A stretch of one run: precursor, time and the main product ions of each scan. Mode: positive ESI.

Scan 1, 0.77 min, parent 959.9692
(959.9678,100);(295.1065,21);(636.9760,20);(957.9846,20);(503.2852,16);(325.1153,14);(233.1771,13);(636.6505,12);(560.6982,9);(713.9601,8);(774.9945,8);(729.9448,4);(742.9458,4)

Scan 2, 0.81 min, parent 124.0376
(124.0370,100);(123.0470,45);(124.0162,31);(124.0848,19)

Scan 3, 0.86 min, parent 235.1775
(235.1786,100);(86.0979,34);(218.1116,12);(125.0291,10);(217.1024,9);(213.0004,7)

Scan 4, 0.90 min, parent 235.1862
(86.0908,100);(153.0530,96);(232.9196,29);(173.0101,27)

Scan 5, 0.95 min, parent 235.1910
(86.0954,100);(219.2014,55);(199.1442,38);(173.0849,36);(165.0129,34);(211.9518,26);(197.9883,20);(230.0016,11)

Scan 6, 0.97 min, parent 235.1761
(173.0820,100);(157.9711,74);(111.0441,67);(163.0208,57);(218.1156,47);(218.0093,42);(201.1427,26);(86.0931,14)

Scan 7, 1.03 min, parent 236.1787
(86.0999,100);(87.0988,55);(120.0135,53);(166.9572,48);(177.0148,38);(120.9804,28)

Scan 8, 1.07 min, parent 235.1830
(235.1799,100);(86.0998,23);(206.9860,11);(192.9421,8);(173.0721,6)

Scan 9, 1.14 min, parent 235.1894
(217.1068,100);(86.0829,73);(189.9975,60);(181.0331,57);(165.0218,48);(173.0838,44);(216.9373,37)

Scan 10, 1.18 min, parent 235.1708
(86.0980,100);(195.9907,100);(197.0475,100);(87.0920,64)

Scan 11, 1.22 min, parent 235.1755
(86.0981,100);(91.9569,78);(87.0999,75);(157.0859,39);(212.9594,30)

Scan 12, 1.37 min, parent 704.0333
(644.0140,100);(645.0355,27);(416.6862,12);(380.9671,10);(319.1152,9);(579.9693,9);(517.7678,8);(646.0160,8);(652.7555,6);(658.0234,6);(643.9534,5);(645.6990,4)

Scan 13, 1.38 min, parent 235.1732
(86.0947,100);(150.9629,42);(228.9891,35);(192.0171,29);(121.0338,27);(194.9849,24);(219.1228,18)

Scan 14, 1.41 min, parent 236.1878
(86.0946,100);(236.1847,64);(201.1400,44);(162.1034,38);(198.9954,30)

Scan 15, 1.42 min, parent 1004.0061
(943.9978,100);(945.0017,43);(650.6432,16);(825.5532,16);(88.0729,15);(565.9863,14);(644.6678,14);(453.7437,13);(396.9769,11);(516.9380,11);(702.9617,10);(644.0148,10);(930.7523,9);(944.6782,5);(946.5963,5);(922.0074,3)

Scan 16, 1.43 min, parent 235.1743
(86.0956,100);(218.1131,62);(206.0092,47);(228.9508,32)

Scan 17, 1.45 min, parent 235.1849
(235.1833,100);(86.0937,11);(217.1045,11);(193.0946,9);(231.9379,6);(192.9455,5)

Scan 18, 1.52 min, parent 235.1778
(235.1792,100);(86.0928,33);(173.0807,9);(207.0401,7);(224.9885,5)

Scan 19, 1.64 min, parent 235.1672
(86.0962,100);(218.9396,45);(229.9948,38);(212.0220,17)

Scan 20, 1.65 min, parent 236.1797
(236.1835,100);(86.0982,72);(171.9613,37)

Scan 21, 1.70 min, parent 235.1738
(86.0941,100);(212.9598,37);(132.1043,34);(217.1065,31)

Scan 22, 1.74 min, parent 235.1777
(235.1795,100);(231.0015,12);(86.0959,7);(161.9274,6);(135.1165,6);(213.0186,5);(229.9927,4);(149.9414,3)

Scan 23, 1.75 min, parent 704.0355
(644.0113,100);(391.3873,13);(409.8167,12);(645.0265,10);(609.9607,9);(367.7899,9);(647.0300,9);(601.2623,6);(447.9635,5)

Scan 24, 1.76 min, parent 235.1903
(86.0960,100);(207.0626,34);(230.9584,27);(125.0365,26);(199.0889,22);(229.9879,16)

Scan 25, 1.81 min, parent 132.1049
(132.1038,100);(122.0228,30);(86.0936,19);(113.9678,13);(115.0742,12)

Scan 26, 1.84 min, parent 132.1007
(132.1022,100);(86.0968,13)

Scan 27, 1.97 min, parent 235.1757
(235.1794,100);(86.0971,16);(194.9498,11);(175.0943,8);(125.0348,6);(152.9497,6);(207.1613,6)

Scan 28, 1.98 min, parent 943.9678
(587.6268,100);(680.7707,96);(410.8471,91);(331.9907,89);(358.0586,81);(622.0103,74);(677.9741,74);(439.8771,62);(829.8026,62);(638.7387,60);(580.4673,55);(923.0560,55);(747.7376,38);(942.3785,34)

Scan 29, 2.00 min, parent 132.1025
(132.1001,100);(86.0946,35);(87.1013,27);(113.0543,17);(98.9854,11)

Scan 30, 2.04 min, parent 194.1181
(194.1149,100);(107.0505,26);(94.0657,12);(165.0201,11);(169.9456,9)

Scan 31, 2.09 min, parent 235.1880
(86.0963,100);(132.0989,86);(217.1251,50);(199.9335,36);(192.9358,26);(217.1005,26)

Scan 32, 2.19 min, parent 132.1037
(132.1012,100);(86.0973,38);(87.0537,5)

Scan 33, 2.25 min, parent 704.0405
(644.0085,100);(645.0334,13);(645.2400,11);(462.7715,8);(664.0665,7);(622.0366,6);(674.9474,5);(591.7271,5);(575.7850,4);(649.6760,3);(646.9258,3)

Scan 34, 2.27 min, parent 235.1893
(218.0310,100);(86.0947,80);(217.1099,42);(218.1194,40);(181.0361,37);(219.0397,35);(212.9273,30);(193.9774,23)

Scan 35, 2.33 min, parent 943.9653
(852.9111,100);(475.9873,75);(632.7329,70);(670.9413,70);(360.8684,63);(796.8454,63);(930.9343,63);(792.6461,61);(695.8284,55);(796.7134,46);(596.7491,45);(781.6773,32)

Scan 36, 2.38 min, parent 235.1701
(86.0926,100);(125.0282,59);(165.0951,52);(123.1126,49);(94.0626,48);(120.0796,45);(213.9221,43);(213.9780,43);(175.1460,42);(229.9912,39);(211.1257,35);(194.9001,32);(228.9604,28)

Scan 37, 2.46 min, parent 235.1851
(86.0974,100);(117.9972,41);(217.1075,35);(229.0383,35);(188.0051,30);(195.1138,25);(210.9592,25);(221.1001,22);(125.0302,22);(175.0705,20)

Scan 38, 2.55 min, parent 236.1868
(125.0330,100);(179.1086,77);(236.1836,77)

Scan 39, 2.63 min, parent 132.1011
(132.1005,100);(86.0960,7)

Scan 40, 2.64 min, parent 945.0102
(945.0215,100);(458.7963,50);(889.8435,48);(922.0443,44);(606.2543,40);(548.8219,39);(272.8592,37);(430.7152,36);(323.1522,31);(569.9325,31);(784.8294,27);(486.1198,16);(568.6691,16);(628.6832,12)

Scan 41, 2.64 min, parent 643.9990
(457.9784,100);(586.9079,63);(212.9907,42);(538.0077,33);(535.8030,30)

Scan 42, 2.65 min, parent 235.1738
(235.1763,100);(86.0963,29);(191.0139,8);(178.0489,8);(113.0166,8)

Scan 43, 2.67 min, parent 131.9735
(86.0968,100);(122.0205,16);(88.0144,15);(131.9737,14)

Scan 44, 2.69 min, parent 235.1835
(235.1808,100);(86.0954,28);(198.9775,10);(125.0353,6)

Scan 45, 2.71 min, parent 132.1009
(132.1016,100);(86.0938,53)

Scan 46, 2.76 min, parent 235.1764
(235.1781,100);(91.0569,13);(86.0955,10);(86.0634,8);(189.0461,5)

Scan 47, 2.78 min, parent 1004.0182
(943.9940,100);(284.9487,17);(945.0179,16);(387.1640,15);(349.0294,14);(533.6205,14);(644.6437,13);(762.6710,13);(858.0616,12);(945.9860,11);(559.0848,10);(854.3077,10);(944.0605,9);(791.4324,8);(363.8253,8);(798.8532,8);(943.3715,8);(743.5667,6)

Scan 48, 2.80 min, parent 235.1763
(235.1797,100);(86.0946,19);(218.1119,11);(150.9384,9);(207.0592,9);(214.9936,8)

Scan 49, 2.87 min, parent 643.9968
(287.8583,100);(381.3717,74);(501.1271,56);(281.0610,46);(368.7957,44);(273.1024,17)

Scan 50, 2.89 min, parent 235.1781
(235.1785,100);(86.0959,11);(195.1501,10);(225.0636,10);(125.0364,9);(177.0047,4)

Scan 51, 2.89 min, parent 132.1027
(132.1013,100);(86.0915,9)

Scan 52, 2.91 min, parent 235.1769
(86.0944,100);(125.0320,39)

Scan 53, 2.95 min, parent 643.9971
(644.0054,100);(266.8691,20);(205.0494,19);(457.1956,17);(206.1310,16);(607.0375,13);(152.8890,12);(451.9950,12);(390.9580,10);(621.0691,8);(582.8522,8);(524.8707,6)

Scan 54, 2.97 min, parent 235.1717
(86.0965,100);(175.0343,27);(210.9449,15)

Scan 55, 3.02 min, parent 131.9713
(86.0968,100);(109.0265,37);(88.0126,26);(122.0189,23)

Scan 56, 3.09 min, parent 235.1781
(235.1780,100);(86.0949,28);(125.0298,14);(232.0181,12);(219.0882,8);(224.0415,7);(211.9782,6);(168.9405,4)

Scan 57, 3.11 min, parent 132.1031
(132.1020,100);(86.0973,26);(87.1011,14)

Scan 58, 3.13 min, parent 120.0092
(120.0124,100);(96.9937,20)

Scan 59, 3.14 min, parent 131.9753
(81.9589,100);(86.0948,88);(121.0256,85)

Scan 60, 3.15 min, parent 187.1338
(163.1141,100);(181.1251,65);(145.1123,45);(181.9639,38);(126.0503,35);(164.1155,32);(162.9991,25);(158.9530,24);(187.1365,23)

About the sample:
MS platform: maXis
Run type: blank
Title: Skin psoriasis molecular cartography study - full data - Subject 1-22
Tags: Skin, Psoriasis
